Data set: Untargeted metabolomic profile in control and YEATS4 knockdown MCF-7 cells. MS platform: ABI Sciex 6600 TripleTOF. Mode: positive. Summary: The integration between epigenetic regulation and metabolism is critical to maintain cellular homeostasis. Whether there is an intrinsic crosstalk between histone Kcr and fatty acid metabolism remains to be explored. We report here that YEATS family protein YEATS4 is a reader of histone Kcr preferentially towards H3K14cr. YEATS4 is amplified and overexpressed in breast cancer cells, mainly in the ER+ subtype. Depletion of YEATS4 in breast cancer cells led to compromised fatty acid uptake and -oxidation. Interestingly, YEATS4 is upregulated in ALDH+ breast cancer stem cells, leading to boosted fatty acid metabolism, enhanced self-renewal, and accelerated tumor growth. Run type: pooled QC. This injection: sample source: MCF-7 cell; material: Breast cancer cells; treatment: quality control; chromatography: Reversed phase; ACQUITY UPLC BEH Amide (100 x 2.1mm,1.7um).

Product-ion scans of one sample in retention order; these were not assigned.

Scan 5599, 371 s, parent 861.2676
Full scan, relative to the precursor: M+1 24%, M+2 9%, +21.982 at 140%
```
  431.1405 : 100
  216.0706 : 28
  646.2110 : 18
  491.0725 : 6
```

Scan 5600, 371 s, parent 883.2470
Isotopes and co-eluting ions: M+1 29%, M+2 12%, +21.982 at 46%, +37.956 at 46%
```
  453.1185 : 100
  668.1727 : 87
  238.0543 : 12
  431.1376 : 10
  883.2439 : 6
  607.1122 : 4
```

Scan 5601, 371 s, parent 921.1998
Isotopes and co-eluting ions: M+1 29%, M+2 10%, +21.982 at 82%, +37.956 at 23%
```
  706.1324 : 100
  491.0788 : 10
  921.1870 : 10
  668.1799 : 7
  453.1335 : 4
```

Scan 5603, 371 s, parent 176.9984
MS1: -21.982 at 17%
```
  71.0707 : 100
  70.0673 : 60
  74.0236 : 33
  114.0787 : 19
  88.0415 : 19
  89.0466 : 14
  75.0306 : 13
  113.0752 : 12
  43.0227 : 6
  115.0625 : 5
```

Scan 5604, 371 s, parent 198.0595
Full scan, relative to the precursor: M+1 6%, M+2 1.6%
```
  44.0492 : 100
  98.9795 : 14
  81.0344 : 10
  153.0677 : 10
  70.0661 : 8
  71.0684 : 6
  109.0278 : 6
  69.0324 : 4
  114.0757 : 4
  116.9926 : 4
```

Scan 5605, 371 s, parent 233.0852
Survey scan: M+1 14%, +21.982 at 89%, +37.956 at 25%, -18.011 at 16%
```
  88.0415 : 100
  74.0260 : 46
  134.0456 : 40
  116.0369 : 34
  72.0456 : 32
  70.0284 : 16
  100.0436 : 13
  43.0172 : 8
  46.0307 : 8
  73.0319 : 8
```

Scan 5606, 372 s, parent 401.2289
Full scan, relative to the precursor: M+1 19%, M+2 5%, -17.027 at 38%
```
  401.2336 : 100
  340.0184 : 50
  116.0717 : 49
  286.1639 : 41
  70.0661 : 29
  304.1665 : 29
  255.1533 : 24
  265.9805 : 21
  115.0896 : 20
  254.0231 : 16
```

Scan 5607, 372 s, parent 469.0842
```
  364.9833 : 100
  346.9727 : 48
  382.9930 : 33
  254.0298 : 31
  408.0323 : 27
  401.2307 : 19
  290.9456 : 15
  426.0403 : 15
  315.9777 : 12
  116.0762 : 6
```

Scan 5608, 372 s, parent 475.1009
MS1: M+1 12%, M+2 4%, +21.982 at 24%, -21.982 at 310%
```
  260.0366 : 100
  198.9791 : 19
  167.9831 : 7
```

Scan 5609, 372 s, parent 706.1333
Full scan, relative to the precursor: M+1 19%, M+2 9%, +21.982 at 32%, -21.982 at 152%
```
  491.0664 : 100
  430.0149 : 34
  276.0068 : 11
  260.0411 : 10
  368.9543 : 7
  238.0586 : 5
  337.9613 : 5
  399.0127 : 5
```

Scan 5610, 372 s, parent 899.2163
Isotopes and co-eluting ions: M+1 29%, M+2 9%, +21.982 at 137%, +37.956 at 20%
```
  684.1569 : 100
  469.0942 : 8
  899.2203 : 4
```

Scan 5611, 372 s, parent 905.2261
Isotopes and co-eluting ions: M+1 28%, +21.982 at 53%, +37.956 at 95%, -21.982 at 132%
```
  690.1544 : 100
  475.1005 : 42
  684.1531 : 12
  629.0956 : 5
```
